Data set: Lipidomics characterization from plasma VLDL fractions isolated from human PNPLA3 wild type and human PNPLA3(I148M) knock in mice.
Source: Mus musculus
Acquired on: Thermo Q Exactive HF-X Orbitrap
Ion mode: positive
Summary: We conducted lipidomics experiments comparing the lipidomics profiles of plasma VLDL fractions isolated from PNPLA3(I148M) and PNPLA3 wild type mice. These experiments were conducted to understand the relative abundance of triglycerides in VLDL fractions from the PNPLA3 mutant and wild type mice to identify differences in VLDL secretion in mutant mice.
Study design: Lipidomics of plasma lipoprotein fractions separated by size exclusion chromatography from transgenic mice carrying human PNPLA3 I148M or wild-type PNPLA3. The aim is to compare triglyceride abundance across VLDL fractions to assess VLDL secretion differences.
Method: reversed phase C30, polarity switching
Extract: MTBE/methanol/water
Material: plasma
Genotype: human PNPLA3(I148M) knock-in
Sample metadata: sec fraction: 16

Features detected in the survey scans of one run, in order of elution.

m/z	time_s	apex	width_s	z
940.8337	1311	2.0e5	6	-
453.3253	1311	1.8e5	14	-
205.0748	1311	1.6e5	30	-
212.1587	1311	1.6e5	9	-
224.1500	1311	1.5e5	13	-
249.1561	1312	1.8e5	58	-
279.1582	1312	1.3e5	5	-
360.3235	1312	1.3e5	4	-
264.1810	1312	1.3e5	3	-
895.7720	1313	2.6e5	6	-
914.8184	1313	2.5e5	5	1
943.8517	1313	1.5e5	7	-
407.3346	1313	1.5e5	9	-
978.8490	1314	4.0e5	7	1
814.7150	1314	2.3e5	62	-
869.7577	1314	2.3e5	5	-
325.2598	1314	1.5e5	12	-
830.8018	1314	1.5e5	8	-
329.1570	1314	1.4e5	7	-
224.8222	1314	1.4e5	8	-
717.7243	1315	1.9e5	57	-
675.6585	1315	1.6e5	17	-
668.6180	1315	1.6e5	15	-
638.6276	1315	1.4e5	6	-
420.3318	1315	1.4e5	12	-
476.3068	1315	1.1e5	9	-
335.9781	1316	1.5e5	17	-
297.1921	1316	1.4e5	12	-
981.8657	1318	1.9e5	5	-
432.2806	1318	1.5e5	31	-
714.6594	1318	1.3e5	6	-
220.1057	1319	1.7e5	58	-
258.1561	1319	1.3e5	8	-
830.7101	1319	1.2e5	4	-
680.5788	1320	3.5e5	83	-
210.0850	1320	2.1e5	53	-
240.1453	1320	1.5e5	13	-
361.0333	1320	1.2e5	8	-
287.1466	1320	2.1e5	63	-
600.4686	1320	2.0e5	27	-
